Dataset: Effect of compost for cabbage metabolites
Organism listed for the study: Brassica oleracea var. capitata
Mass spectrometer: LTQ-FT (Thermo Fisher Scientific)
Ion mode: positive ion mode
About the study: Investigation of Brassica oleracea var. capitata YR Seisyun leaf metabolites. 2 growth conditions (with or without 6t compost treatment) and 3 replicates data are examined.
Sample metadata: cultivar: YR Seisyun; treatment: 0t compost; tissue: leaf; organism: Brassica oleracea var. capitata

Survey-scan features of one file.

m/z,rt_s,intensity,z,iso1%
1004.617,2533,1.1e4,-,-
376.287,2533,9.5e3,-,-
541.281,2535,3.7e4,-,-
376.022,2535,1.7e4,-,-
308.000,2537,2.9e4,-,-
561.818,2537,1.2e4,-,-
522.355,2539,2.1e4,-,-
739.455,2539,1.4e4,-,-
304.646,2539,1.1e4,-,-
480.308,2541,2.6e4,-,-
235.036,2541,2.6e4,-,-
1101.618,2543,1.9e4,-,-
717.468,2543,1.1e4,-,-
1125.601,2543,1.0e4,-,-
223.539,2544,1.2e4,-,-
345.282,2544,1.2e4,-,-
224.185,2544,1.0e4,-,-
189.017,2546,1.5e4,-,-
810.956,2546,9.1e3,-,-
694.451,2546,8.3e3,-,-
833.474,2546,8.3e3,-,-
249.206,2550,1.8e4,-,-
541.615,2550,1.5e4,-,-
117.589,2550,1.4e4,-,-
304.646,2550,8.7e3,-,-
253.086,2552,2.4e4,-,-
309.997,2552,2.2e4,-,-
464.129,2552,8.1e3,-,-
541.281,2553,3.5e4,-,-
1124.722,2553,1.6e4,-,-
601.350,2553,1.4e4,-,-
389.111,2553,1.1e4,-,-
308.000,2555,2.7e4,-,-
1102.619,2555,9.8e3,-,-
309.997,2557,2.3e4,-,-
327.271,2557,2.1e4,-,-
1119.646,2557,1.4e4,-,-
726.377,2557,1.3e4,-,-
833.500,2557,8.5e3,-,-
1104.707,2559,1.2e4,-,-
932.608,2559,9.8e3,-,-
1119.768,2559,9.3e3,-,-
381.035,2561,3.7e4,-,-
266.232,2561,3.5e4,-,-
778.523,2561,1.4e4,-,-
540.604,2561,1.4e4,-,-
1020.611,2561,1.3e4,-,-
382.029,2563,2.7e4,-,-
380.039,2563,1.9e4,-,-
1139.582,2563,8.8e3,-,-
551.351,2565,3.6e4,-,-
405.447,2565,9.8e3,-,-
188.021,2567,1.3e4,-,-
695.465,2568,2.5e4,-,-
539.629,2568,1.6e4,-,-
249.206,2568,1.4e4,-,-
540.596,2568,1.3e4,-,-
266.232,2570,2.7e4,-,-
1101.769,2570,1.1e4,-,-
1119.657,2572,1.4e4,-,-
189.019,2572,1.0e4,-,-
304.646,2572,9.2e3,-,-
657.264,2572,8.5e3,-,-
376.021,2572,7.9e3,-,-
522.355,2574,3.5e4,-,-
308.000,2574,2.6e4,-,-
1123.716,2576,2.5e4,-,-
253.086,2576,1.3e4,-,-
595.471,2576,1.0e4,-,-
813.463,2578,1.8e4,-,-
378.018,2578,9.9e3,-,-
249.206,2580,1.5e4,-,-
848.502,2580,1.4e4,-,-
610.306,2580,1.2e4,-,-
381.035,2581,4.1e4,-,-
683.464,2581,2.8e4,1,52
188.019,2581,2.3e4,-,-
345.282,2583,1.5e4,-,-
1125.612,2583,1.0e4,-,-
359.749,2585,9.6e3,-,-
382.029,2589,3.0e4,-,-
188.019,2589,2.2e4,-,-
189.019,2590,1.7e4,-,-
249.206,2590,1.5e4,-,-
608.267,2590,1.2e4,-,-
405.197,2590,1.0e4,-,-
559.363,2590,9.1e3,-,-
834.522,2592,2.1e4,-,-
117.589,2592,1.5e4,-,-
561.818,2592,1.0e4,-,-
707.481,2592,9.2e3,-,-
833.472,2592,8.5e3,-,-
338.341,2594,3.4e4,-,-
359.752,2594,1.4e4,-,-
304.636,2594,1.2e4,-,-
223.539,2594,1.2e4,-,-
933.613,2594,1.1e4,-,-
480.157,2596,2.3e4,-,-
725.495,2596,2.3e4,-,-
188.020,2596,2.3e4,-,-
612.208,2596,1.3e4,-,-
539.622,2598,1.4e4,-,-
1125.605,2598,1.3e4,-,-
1104.707,2598,1.1e4,-,-
379.046,2598,1.0e4,-,-
249.206,2599,1.6e4,-,-
223.541,2599,1.3e4,-,-
782.531,2599,1.3e4,-,-
640.286,2599,1.1e4,-,-
851.550,2599,1.1e4,-,-
811.902,2599,1.1e4,-,-
1139.571,2599,9.2e3,-,-
540.957,2599,8.2e3,-,-
916.607,2601,1.6e4,-,-
266.232,2603,3.0e4,-,-
391.284,2603,8.3e3,-,-
469.353,2605,4.8e4,-,-
382.029,2605,2.6e4,-,-
848.502,2605,1.6e4,-,-
189.018,2605,1.4e4,-,-
188.019,2607,2.1e4,-,-
813.464,2607,1.0e4,-,-
830.527,2609,1.6e4,-,-
308.000,2611,2.5e4,-,-
380.037,2611,2.0e4,-,-
327.271,2611,1.7e4,-,-
1118.764,2611,1.1e4,-,-
539.633,2612,1.2e4,-,-
377.047,2612,1.1e4,-,-
810.456,2612,8.3e3,-,-
188.019,2614,2.5e4,-,-
249.206,2614,1.5e4,-,-
812.420,2614,1.4e4,-,-
727.329,2614,8.1e3,-,-
224.185,2616,1.2e4,-,-
1102.635,2616,1.0e4,-,-
591.498,2619,4.6e4,-,-
753.551,2619,3.2e4,-,-
463.130,2619,2.8e4,-,-
783.573,2619,2.6e4,-,-
1018.595,2619,2.3e4,-,-
684.467,2619,1.6e4,-,-
1218.775,2619,1.5e4,-,-
378.018,2619,1.3e4,-,-
609.237,2619,1.0e4,-,-
610.306,2619,9.7e3,-,-
833.499,2619,8.0e3,1,68
359.748,2621,1.4e4,-,-
376.021,2621,1.3e4,-,-
188.016,2623,2.1e4,-,-
709.471,2623,1.2e4,-,-
621.247,2623,9.8e3,-,-
778.501,2623,8.6e3,-,-
933.635,2625,4.2e4,-,-
592.502,2625,2.3e4,-,-
377.032,2625,2.0e4,-,-
236.185,2625,1.6e4,-,-
253.086,2625,1.6e4,-,-
562.344,2625,1.0e4,-,-
235.165,2625,9.4e3,-,-
338.341,2627,3.0e4,-,-
188.021,2627,1.4e4,-,-
754.555,2627,1.4e4,-,-
189.019,2627,1.3e4,-,-
235.186,2627,8.2e3,-,-
223.539,2628,1.5e4,-,-
189.018,2628,1.5e4,-,-
719.486,2628,1.1e4,-,-
304.646,2628,1.0e4,-,-
480.157,2630,2.1e4,-,-
495.114,2630,1.7e4,-,-
934.639,2630,1.6e4,-,-
723.459,2630,1.5e4,-,-
249.206,2630,1.5e4,-,-
345.281,2630,1.2e4,-,-
309.997,2632,2.4e4,-,-
304.641,2632,2.1e4,-,-
933.578,2632,8.9e3,-,-
855.500,2632,8.2e3,-,-
189.015,2634,1.5e4,-,-
1104.706,2634,1.5e4,-,-
608.267,2634,1.1e4,-,-
727.333,2634,9.8e3,-,-
739.454,2634,9.0e3,-,-
383.367,2636,2.0e4,-,-
269.815,2636,1.0e4,-,-
327.271,2637,2.1e4,-,-
117.590,2637,1.4e4,-,-
308.000,2639,2.7e4,-,-
1101.632,2639,1.3e4,-,-
810.454,2639,9.3e3,-,-
693.449,2641,2.3e4,-,-
304.641,2641,2.0e4,-,-
1121.732,2641,1.5e4,-,-
376.022,2641,1.5e4,-,-
537.149,2641,1.4e4,-,-
379.045,2641,1.3e4,-,-
311.995,2641,9.6e3,-,-
915.604,2643,2.3e4,-,-
933.613,2643,1.2e4,-,-
